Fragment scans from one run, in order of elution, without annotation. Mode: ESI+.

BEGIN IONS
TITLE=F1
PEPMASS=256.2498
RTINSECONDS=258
69.037 11
74.027 17
81.038 11
83.053 11
88.044 93
95.056 10
97.071 11
102.063 100
116.080 40
130.098 26
144.115 17
158.132 15
172.149 10
256.250 999
END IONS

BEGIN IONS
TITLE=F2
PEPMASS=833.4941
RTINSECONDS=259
75.011 74
99.015 188
101.030 85
111.016 365
115.048 256
137.107 102
143.046 999
144.051 74
175.076 268
207.120 127
210.133 75
224.148 109
225.132 194
243.145 251
END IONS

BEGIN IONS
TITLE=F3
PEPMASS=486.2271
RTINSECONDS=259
120.076 232
210.132 78
382.242 320
396.259 140
418.221 999
419.224 260
420.219 473
421.225 109
432.237 280
433.245 88
434.236 168
450.251 94
454.199 87
456.203 100
END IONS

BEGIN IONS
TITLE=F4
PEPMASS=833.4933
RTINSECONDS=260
75.011 81
99.015 183
101.031 60
111.016 371
115.048 251
137.108 144
143.046 999
144.050 86
175.076 301
207.120 145
224.148 82
225.132 210
243.144 300
485.307 82
END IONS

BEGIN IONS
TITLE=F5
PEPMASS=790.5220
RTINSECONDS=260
210.132 80
224.148 47
248.112 43
262.128 24
362.186 40
376.204 18
409.214 16
489.289 47
602.378 106
603.380 34
616.393 39
617.394 18
788.504 57
790.521 999
END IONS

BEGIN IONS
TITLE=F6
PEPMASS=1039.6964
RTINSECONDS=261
210.132 47
211.136 13
224.148 54
262.126 15
446.282 19
489.291 22
616.394 38
617.401 11
618.368 14
855.477 21
1035.658 13
1036.666 24
1037.681 109
1039.696 999
END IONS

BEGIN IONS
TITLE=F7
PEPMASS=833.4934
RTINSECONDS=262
75.010 70
99.015 187
101.031 77
111.016 350
115.048 234
137.108 118
143.046 999
144.050 80
175.076 276
207.120 141
224.148 63
225.132 210
243.144 278
485.308 82
END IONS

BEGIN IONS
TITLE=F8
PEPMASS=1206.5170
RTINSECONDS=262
210.131 59
224.148 108
602.377 55
603.383 22
627.120 70
628.126 23
629.124 39
662.399 39
663.403 21
791.392 64
792.390 28
855.477 39
856.479 19
1206.516 999
END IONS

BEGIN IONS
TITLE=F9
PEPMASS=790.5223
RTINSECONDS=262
210.131 71
224.149 52
248.112 65
295.137 21
362.186 62
409.210 19
489.289 42
490.291 19
536.320 21
602.378 123
603.380 47
616.394 22
788.505 46
790.521 999
END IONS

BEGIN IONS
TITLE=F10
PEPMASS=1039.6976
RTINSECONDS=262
210.132 53
211.133 15
224.148 64
262.127 20
312.170 13
446.281 15
489.291 26
616.395 31
617.399 13
855.474 29
856.477 21
1036.666 38
1037.680 145
1039.697 999
END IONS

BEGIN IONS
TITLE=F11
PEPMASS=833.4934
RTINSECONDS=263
75.011 67
99.015 202
101.030 73
111.016 394
115.049 251
137.108 115
143.046 999
144.050 79
175.076 272
207.120 180
224.148 80
225.132 223
243.144 324
485.306 65
END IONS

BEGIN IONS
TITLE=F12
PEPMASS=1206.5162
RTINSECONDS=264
210.132 60
224.148 116
225.151 24
489.292 18
602.380 70
603.383 27
627.122 99
628.126 36
629.122 53
662.397 43
791.391 74
792.393 25
855.481 45
1206.517 999
END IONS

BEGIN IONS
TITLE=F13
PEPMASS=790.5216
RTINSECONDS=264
210.132 71
224.149 57
248.111 55
295.140 18
362.187 61
363.189 16
409.215 25
489.292 37
536.318 22
602.378 102
603.378 51
616.393 29
788.502 38
790.522 999
END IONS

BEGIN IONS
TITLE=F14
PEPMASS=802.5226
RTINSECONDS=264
210.131 55
224.148 60
248.111 24
262.128 86
362.187 33
376.202 53
489.291 68
490.293 24
602.377 66
603.379 27
616.394 134
617.395 53
800.505 59
802.522 999
END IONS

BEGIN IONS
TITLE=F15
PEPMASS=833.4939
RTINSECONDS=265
99.015 248
111.017 416
115.049 263
137.108 135
143.046 999
144.049 108
175.076 232
207.121 176
210.131 169
224.149 298
225.133 214
243.145 252
485.310 98
618.368 96
END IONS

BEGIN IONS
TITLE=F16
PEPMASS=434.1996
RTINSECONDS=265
152.030 31
153.038 116
166.047 41
338.163 28
344.232 177
345.234 38
380.210 999
381.213 236
382.207 325
383.211 42
398.221 295
399.225 70
400.219 98
434.199 53
END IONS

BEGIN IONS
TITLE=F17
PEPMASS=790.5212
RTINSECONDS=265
210.131 156
211.135 29
224.148 86
248.109 47
262.128 29
362.187 52
489.292 44
536.320 18
602.376 110
603.383 40
616.395 74
787.498 18
788.508 65
790.522 999
END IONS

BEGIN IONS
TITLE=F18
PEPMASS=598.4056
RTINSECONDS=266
84.997 427
100.083 419
142.099 427
156.116 208
171.081 448
172.085 57
199.078 502
200.082 54
210.132 315
211.136 88
224.148 226
298.190 160
326.186 999
327.189 205
END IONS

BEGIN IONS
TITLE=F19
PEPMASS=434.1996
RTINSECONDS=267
153.038 120
166.047 41
338.162 38
344.233 167
345.235 35
380.210 999
381.213 235
382.208 318
383.212 51
398.221 313
399.226 73
400.219 102
416.189 29
434.199 48
END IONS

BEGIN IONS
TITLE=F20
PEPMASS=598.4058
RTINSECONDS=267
84.997 397
100.083 437
142.099 494
151.016 72
156.116 312
171.081 410
199.078 508
200.081 69
210.131 366
211.134 92
224.149 260
298.190 165
326.186 999
327.190 212
END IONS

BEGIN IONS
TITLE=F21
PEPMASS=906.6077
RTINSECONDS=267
210.132 128
224.148 194
264.145 262
265.150 166
297.144 102
391.250 999
392.253 209
518.354 296
519.355 99
534.350 326
548.331 101
636.384 572
637.387 180
638.396 98
END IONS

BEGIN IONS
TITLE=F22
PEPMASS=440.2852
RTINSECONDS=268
153.038 52
344.232 53
345.236 46
381.213 91
382.208 353
383.210 155
384.207 74
400.220 93
401.221 48
402.222 43
404.307 974
405.310 241
406.312 36
440.285 999
END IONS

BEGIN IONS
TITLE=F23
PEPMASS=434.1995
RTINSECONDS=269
152.031 32
153.038 113
166.047 42
338.160 37
344.232 165
345.235 38
380.210 999
381.214 224
382.207 318
383.211 49
398.222 293
399.226 68
400.219 89
434.199 48
END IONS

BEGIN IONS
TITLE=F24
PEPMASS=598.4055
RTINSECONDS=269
84.997 374
100.083 438
142.099 696
151.017 90
156.116 519
169.029 83
171.081 398
199.078 527
210.131 487
211.135 95
224.148 366
298.190 165
326.187 999
327.191 185
END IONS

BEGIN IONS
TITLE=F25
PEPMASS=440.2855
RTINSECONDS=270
382.206 53
383.210 25
404.307 999
405.309 251
406.313 43
440.285 573
END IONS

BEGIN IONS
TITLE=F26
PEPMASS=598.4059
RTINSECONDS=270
84.997 434
100.083 412
142.099 765
151.016 137
156.116 649
169.028 104
171.081 486
199.078 502
210.131 639
211.135 133
224.147 497
298.190 125
326.186 999
327.190 197
END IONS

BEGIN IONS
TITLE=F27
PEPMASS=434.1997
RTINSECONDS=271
152.031 44
153.038 170
154.043 36
166.046 33
344.232 175
345.235 61
380.209 999
381.212 308
382.207 326
383.207 32
398.220 283
399.224 69
400.220 114
434.202 40
END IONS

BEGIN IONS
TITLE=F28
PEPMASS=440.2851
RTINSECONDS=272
404.307 999
405.310 265
406.314 40
440.284 363
END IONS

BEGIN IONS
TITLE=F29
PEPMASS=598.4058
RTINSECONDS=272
84.997 443
100.083 501
142.099 745
151.016 143
156.115 604
169.029 102
171.081 434
199.079 506
210.131 626
211.135 143
224.148 447
298.189 137
326.186 999
327.190 178
END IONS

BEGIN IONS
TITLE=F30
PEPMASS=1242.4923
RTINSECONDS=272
210.132 113
224.149 700
225.152 96
342.180 36
596.389 66
602.376 79
627.125 40
662.398 65
791.392 75
792.389 48
1206.516 124
1207.524 82
1208.512 62
1242.492 999
END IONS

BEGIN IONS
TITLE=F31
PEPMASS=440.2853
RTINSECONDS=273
404.307 999
405.310 251
406.312 31
440.285 292
END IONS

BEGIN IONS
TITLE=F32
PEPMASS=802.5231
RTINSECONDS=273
210.131 62
224.147 52
248.111 69
262.129 38
362.186 71
404.308 64
405.309 25
440.284 48
489.290 74
602.377 237
603.382 64
616.394 65
800.502 41
802.522 999
END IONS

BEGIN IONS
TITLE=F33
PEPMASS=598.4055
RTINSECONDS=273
84.997 421
100.083 376
142.099 466
156.116 304
171.081 399
199.079 447
210.042 121
210.132 999
211.135 203
224.148 412
298.154 88
298.191 132
326.187 899
327.188 186
END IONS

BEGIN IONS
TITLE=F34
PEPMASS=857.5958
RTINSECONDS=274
210.131 43
224.148 56
404.307 999
405.310 234
406.312 24
440.285 359
441.289 97
442.283 98
602.377 21
854.547 25
END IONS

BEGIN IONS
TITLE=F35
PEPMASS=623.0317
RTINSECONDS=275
224.148 89
289.932 44
331.946 72
351.952 59
393.965 148
413.971 86
415.966 95
455.983 132
475.990 155
477.986 284
540.004 783
541.007 94
558.015 245
623.032 999
END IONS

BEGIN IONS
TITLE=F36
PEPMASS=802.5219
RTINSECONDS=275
210.130 116
224.148 80
248.112 70
262.130 95
362.185 81
376.206 44
404.308 175
405.311 66
489.289 144
602.376 245
603.381 81
616.396 137
800.504 83
802.522 999
END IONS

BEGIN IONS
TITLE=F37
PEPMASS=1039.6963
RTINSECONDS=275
210.132 68
211.135 13
224.147 65
262.129 23
404.304 17
446.280 19
489.290 29
616.393 51
617.393 24
620.384 22
1035.672 14
1036.673 15
1037.682 315
1039.698 999
END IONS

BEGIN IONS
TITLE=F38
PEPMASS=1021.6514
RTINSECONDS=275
210.132 999
211.135 177
224.148 229
225.151 52
312.171 78
385.265 93
419.243 47
602.378 68
618.375 90
619.373 53
760.463 237
761.466 109
1019.670 56
1021.652 692
END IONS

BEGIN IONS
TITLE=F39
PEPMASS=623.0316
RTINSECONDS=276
224.148 52
331.944 100
351.952 77
393.964 176
413.972 122
415.967 117
455.984 165
457.980 56
475.990 174
477.985 324
540.004 823
541.008 113
558.015 258
623.032 999
END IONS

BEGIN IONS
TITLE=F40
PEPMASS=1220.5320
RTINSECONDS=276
196.114 47
210.132 207
211.134 45
224.149 326
225.152 51
262.129 27
489.287 25
616.394 75
617.395 25
627.121 128
629.120 51
676.417 54
805.408 62
1220.531 999
END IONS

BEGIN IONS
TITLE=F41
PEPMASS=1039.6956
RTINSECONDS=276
210.132 67
211.135 17
224.150 65
225.150 11
262.129 31
446.285 25
474.290 15
489.290 34
616.394 61
617.397 21
1035.652 12
1036.658 24
1037.681 249
1039.695 999
END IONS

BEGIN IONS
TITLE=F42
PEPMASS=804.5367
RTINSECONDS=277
210.131 104
224.149 74
248.110 29
262.128 79
362.186 36
376.202 64
404.310 30
489.293 84
602.377 131
603.379 48
616.395 123
617.400 55
802.522 335
804.538 999
END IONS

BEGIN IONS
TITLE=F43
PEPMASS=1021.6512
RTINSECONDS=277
210.132 999
211.135 215
224.150 255
312.169 60
385.261 60
419.246 31
602.377 60
618.370 71
760.461 114
761.466 52
1017.712 67
1018.718 97
1019.671 75
1021.650 450
END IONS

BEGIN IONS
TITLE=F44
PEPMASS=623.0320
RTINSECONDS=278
289.931 59
331.944 113
351.952 78
393.964 199
413.970 130
415.967 118
455.983 186
457.978 60
475.990 191
477.986 324
540.004 843
541.007 98
558.015 286
623.032 999
END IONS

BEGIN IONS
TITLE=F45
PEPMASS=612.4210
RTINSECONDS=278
84.997 271
100.083 175
156.116 253
157.064 127
171.081 220
185.061 170
199.078 298
210.131 174
224.148 147
284.173 124
312.170 999
313.173 192
609.269 239
610.274 170
END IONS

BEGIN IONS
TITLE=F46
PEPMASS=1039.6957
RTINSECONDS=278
210.131 69
211.134 15
224.148 67
225.151 16
262.128 18
489.298 28
602.372 16
616.390 62
617.406 27
618.365 16
1035.667 17
1036.668 28
1037.680 213
1039.695 999
END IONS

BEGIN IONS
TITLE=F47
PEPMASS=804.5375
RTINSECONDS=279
210.131 92
224.147 54
248.114 34
262.127 72
362.185 30
376.200 28
489.291 71
602.376 197
603.381 67
616.392 94
617.397 29
801.507 26
802.522 224
804.538 999
END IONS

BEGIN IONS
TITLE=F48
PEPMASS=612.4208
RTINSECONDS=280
84.997 364
86.065 118
100.083 132
156.116 283
171.081 253
185.061 137
199.078 351
210.132 145
224.149 124
284.174 123
312.170 999
313.173 192
609.271 173
610.274 136
END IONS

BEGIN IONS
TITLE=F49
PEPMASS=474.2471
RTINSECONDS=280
402.291 66
416.170 28
418.166 22
438.269 999
439.271 226
440.267 300
441.271 50
474.247 187
END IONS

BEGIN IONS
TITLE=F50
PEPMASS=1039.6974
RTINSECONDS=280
210.132 76
224.148 83
262.131 18
376.202 13
446.283 27
489.291 19
616.392 40
617.395 16
760.463 13
883.542 13
1035.667 31
1036.669 62
1037.678 188
1039.697 999
END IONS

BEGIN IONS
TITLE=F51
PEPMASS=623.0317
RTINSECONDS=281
289.932 48
331.944 85
351.952 59
393.964 149
413.971 101
415.967 93
455.983 130
457.980 47
475.990 144
477.986 273
540.004 757
541.007 92
558.015 242
623.032 999
END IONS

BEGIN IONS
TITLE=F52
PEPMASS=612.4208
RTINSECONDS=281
84.997 311
86.065 89
100.083 113
156.116 265
171.081 268
185.062 92
199.078 352
210.131 138
224.148 144
284.174 144
312.169 999
313.172 180
609.270 137
610.273 80
END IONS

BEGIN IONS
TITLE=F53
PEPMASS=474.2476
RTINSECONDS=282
402.293 75
438.269 999
439.272 265
440.265 323
441.272 39
474.246 195
END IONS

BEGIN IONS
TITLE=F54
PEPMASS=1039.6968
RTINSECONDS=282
210.131 68
224.150 42
262.128 17
376.203 12
446.283 29
489.290 21
616.395 50
617.390 12
774.477 20
775.482 12
1035.666 36
1036.671 75
1037.682 130
1039.697 999
END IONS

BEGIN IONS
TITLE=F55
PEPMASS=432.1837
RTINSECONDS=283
126.011 33
169.034 74
170.041 27
182.044 73
360.228 219
361.232 47
396.206 999
397.209 240
398.203 319
399.206 51
432.183 45
END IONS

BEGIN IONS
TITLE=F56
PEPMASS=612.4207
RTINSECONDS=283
84.997 311
86.065 90
100.083 108
156.117 281
157.065 50
171.081 317
185.062 97
199.078 395
200.081 54
210.131 158
224.149 177
284.173 128
312.170 999
313.173 194
END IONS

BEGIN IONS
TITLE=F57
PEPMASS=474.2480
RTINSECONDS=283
402.289 69
438.270 999
439.274 279
440.268 290
441.276 38
471.331 22
474.247 214
END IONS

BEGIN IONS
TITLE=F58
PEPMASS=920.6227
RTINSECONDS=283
210.131 440
224.149 282
250.129 215
349.201 202
405.267 999
406.270 335
419.282 223
532.370 780
533.371 290
548.367 453
562.347 418
650.400 679
651.400 245
918.606 293
END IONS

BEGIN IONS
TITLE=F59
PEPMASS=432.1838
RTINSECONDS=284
126.011 31
168.027 21
169.035 85
170.041 25
182.044 78
360.227 212
361.231 47
396.205 999
397.209 244
398.203 335
399.206 50
432.183 43
END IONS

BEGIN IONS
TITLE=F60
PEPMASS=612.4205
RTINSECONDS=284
84.997 320
86.066 102
100.083 96
142.099 69
156.116 278
157.064 55
171.081 301
185.061 59
199.078 435
210.131 185
224.148 172
284.174 134
312.170 999
313.173 201
END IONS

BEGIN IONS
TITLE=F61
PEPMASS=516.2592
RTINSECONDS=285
362.297 124
363.301 26
398.276 999
399.278 234
400.274 289
401.277 43
434.254 22
444.304 42
480.281 226
481.284 56
482.279 66
END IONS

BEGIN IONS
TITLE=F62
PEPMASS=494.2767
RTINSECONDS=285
102.062 45
162.091 130
362.297 99
398.275 999
399.279 261
400.273 277
426.272 415
427.276 102
428.270 127
434.253 185
435.256 44
436.251 119
462.249 62
464.247 43
END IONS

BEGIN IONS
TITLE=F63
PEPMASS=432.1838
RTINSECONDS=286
126.012 36
168.027 25
169.035 97
170.041 26
182.044 90
360.228 211
361.230 55
396.205 999
397.209 257
398.203 330
399.206 49
432.183 40
END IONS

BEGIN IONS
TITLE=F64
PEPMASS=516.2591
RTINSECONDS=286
362.297 83
398.275 999
399.279 245
400.273 288
401.277 46
444.303 25
480.281 221
481.284 54
482.280 64
END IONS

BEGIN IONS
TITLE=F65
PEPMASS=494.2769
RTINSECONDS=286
102.063 53
162.091 129
362.297 69
398.276 999
399.279 253
400.274 271
401.277 45
426.271 401
427.275 100
428.270 124
434.253 168
435.256 45
436.251 113
462.250 64
END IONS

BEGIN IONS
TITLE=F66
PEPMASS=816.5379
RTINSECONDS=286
210.131 85
224.149 74
262.126 80
362.187 22
376.204 59
480.281 43
489.287 72
602.377 50
603.379 19
616.394 199
617.392 63
689.433 23
814.522 39
816.538 999
END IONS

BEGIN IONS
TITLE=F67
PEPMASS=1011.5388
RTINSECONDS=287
210.132 107
398.276 204
399.279 53
400.275 70
480.281 999
481.284 265
482.279 308
483.282 78
516.259 353
517.263 88
518.257 211
519.260 51
520.254 33
END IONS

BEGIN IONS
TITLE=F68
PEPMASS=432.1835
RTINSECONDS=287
126.012 36
168.027 22
169.035 93
170.042 23
182.044 84
360.228 191
361.231 46
396.206 999
397.209 245
398.203 329
399.207 47
432.184 39
END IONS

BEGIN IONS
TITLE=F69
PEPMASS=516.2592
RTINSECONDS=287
362.298 58
398.276 999
399.279 248
400.273 283
401.276 42
480.281 207
481.284 47
482.279 58
END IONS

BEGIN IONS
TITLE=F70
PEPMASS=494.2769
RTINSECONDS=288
102.062 44
162.090 129
362.298 63
398.275 999
399.279 246
400.274 276
426.271 423
427.274 102
428.269 113
434.253 184
435.257 47
436.251 111
462.249 66
464.247 49
END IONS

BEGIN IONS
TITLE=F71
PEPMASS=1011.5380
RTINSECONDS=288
210.132 104
224.147 21
398.276 216
399.278 48
400.273 59
480.282 999
481.284 265
482.279 311
483.283 72
516.258 361
517.264 93
518.256 214
519.258 55
520.253 30
END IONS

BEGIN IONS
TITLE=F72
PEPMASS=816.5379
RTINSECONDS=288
210.132 113
224.149 157
248.111 32
262.129 66
323.136 29
376.205 42
480.280 45
489.290 54
602.376 108
603.381 53
616.393 209
617.399 76
814.527 41
816.538 999
END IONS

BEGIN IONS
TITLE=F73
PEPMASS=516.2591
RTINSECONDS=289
362.297 62
398.276 999
399.279 242
400.274 277
401.277 45
480.281 193
481.285 47
482.279 55
END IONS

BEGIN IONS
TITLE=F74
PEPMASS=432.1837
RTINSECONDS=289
126.011 36
168.027 21
169.035 90
170.041 24
182.043 82
360.227 209
361.230 42
396.206 999
397.209 243
398.203 354
398.275 47
399.206 50
432.184 38
END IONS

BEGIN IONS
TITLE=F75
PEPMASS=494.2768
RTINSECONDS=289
102.062 50
162.091 128
362.297 60
398.276 999
399.279 260
400.274 303
426.272 421
427.275 108
428.270 125
434.253 158
435.257 45
436.251 112
462.249 63
464.246 47
END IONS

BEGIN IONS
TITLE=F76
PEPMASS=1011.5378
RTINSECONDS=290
210.131 116
224.148 23
398.277 222
399.279 55
400.275 66
480.282 999
481.284 263
482.279 284
483.282 70
516.258 318
517.263 91
518.257 181
519.259 54
520.255 31
END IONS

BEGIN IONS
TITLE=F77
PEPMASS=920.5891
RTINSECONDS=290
206.134 261
210.131 301
224.149 323
292.139 260
293.146 177
312.171 176
419.247 999
420.249 214
505.323 193
546.349 472
547.350 180
650.364 430
651.366 165
920.587 220
END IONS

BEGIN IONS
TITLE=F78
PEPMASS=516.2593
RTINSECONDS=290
362.298 70
398.276 999
399.279 237
400.274 285
401.277 56
480.280 161
481.285 46
482.280 44
END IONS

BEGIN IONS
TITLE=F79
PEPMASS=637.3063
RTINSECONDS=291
147.093 55
210.131 54
239.031 40
337.015 296
393.080 362
394.083 51
469.113 75
525.178 388
526.182 105
552.269 38
581.242 999
582.245 321
583.247 59
637.305 304
END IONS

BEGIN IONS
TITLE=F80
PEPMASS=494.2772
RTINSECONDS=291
102.062 47
162.090 114
362.298 60
398.276 999
399.279 224
400.274 256
401.276 37
426.272 382
427.275 82
428.268 121
434.252 151
435.256 42
436.248 85
462.250 52
END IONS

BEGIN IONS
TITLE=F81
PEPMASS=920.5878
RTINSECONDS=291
206.134 210
210.131 352
224.148 324
292.139 223
312.170 270
419.246 999
420.248 208
505.321 189
546.349 511
604.354 150
650.364 480
651.367 184
652.375 215
920.582 160
END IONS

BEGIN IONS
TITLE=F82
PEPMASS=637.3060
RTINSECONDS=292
147.093 88
210.132 29
239.032 46
337.014 354
338.018 45
393.080 405
394.084 69
469.114 90
525.178 406
526.181 128
581.241 999
582.245 333
583.248 63
637.305 304
END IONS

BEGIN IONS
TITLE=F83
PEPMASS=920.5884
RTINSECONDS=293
206.134 273
210.132 380
224.148 468
292.140 271
293.147 212
312.170 347
419.246 999
420.249 206
505.320 197
546.351 456
650.363 448
651.373 163
652.377 169
920.582 181
END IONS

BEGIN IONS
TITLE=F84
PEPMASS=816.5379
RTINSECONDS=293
210.132 126
224.147 152
248.112 46
262.128 171
362.187 79
376.202 71
489.293 117
490.295 51
602.378 127
603.377 60
616.395 430
617.398 131
814.523 77
816.537 999
END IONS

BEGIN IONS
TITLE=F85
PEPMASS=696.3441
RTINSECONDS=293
337.013 52
393.080 83
525.177 136
526.182 32
581.242 559
582.245 186
583.250 35
637.305 356
638.307 123
639.309 25
659.288 999
660.292 165
677.295 28
END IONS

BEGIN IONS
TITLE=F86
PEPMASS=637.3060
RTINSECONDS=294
147.093 84
210.132 31
239.032 52
337.015 342
338.018 46
393.080 390
394.083 67
469.113 96
525.178 420
526.181 116
581.242 999
582.245 336
583.248 69
637.305 275
END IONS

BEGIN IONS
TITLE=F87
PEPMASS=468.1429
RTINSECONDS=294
126.011 39
169.035 106
182.043 87
394.190 823
395.192 196
396.187 284
397.190 55
430.167 999
431.172 267
432.165 640
433.168 162
434.162 127
466.147 56
468.143 70
END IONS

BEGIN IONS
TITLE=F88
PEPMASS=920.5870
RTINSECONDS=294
206.133 301
210.131 592
224.148 590
292.140 258
312.169 423
419.246 999
420.249 267
505.321 200
546.348 608
650.359 519
651.367 208
652.380 203
918.606 227
920.587 196
END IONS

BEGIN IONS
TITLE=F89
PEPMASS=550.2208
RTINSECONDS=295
396.260 398
397.264 87
398.258 96
432.238 999
433.240 236
434.236 561
435.239 104
436.233 43
478.266 151
479.268 35
480.264 32
514.243 299
515.248 67
516.241 153
END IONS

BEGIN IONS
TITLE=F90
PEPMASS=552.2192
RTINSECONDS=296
396.260 394
397.263 94
398.259 139
432.238 999
433.241 273
434.235 620
435.239 160
436.234 92
478.265 145
480.264 45
514.243 281
515.245 79
516.240 186
517.244 46
END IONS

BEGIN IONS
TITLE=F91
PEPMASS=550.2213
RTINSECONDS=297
396.260 401
397.263 102
398.259 105
432.238 999
433.241 271
434.236 519
435.238 98
436.235 41
478.265 148
479.268 35
480.264 34
514.244 271
515.246 68
516.240 156
END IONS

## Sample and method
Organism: Moorena bouillonii
MS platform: impact HD
Latitude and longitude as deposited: 16.85 N, 112.35 E
Material: cyanobacterial biomass
Shrimp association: shrimp
Extract: dichloromethane-methanol (2:1)
Setting: Paracel Islands
Project: Moorena bouillonii extracts
Repository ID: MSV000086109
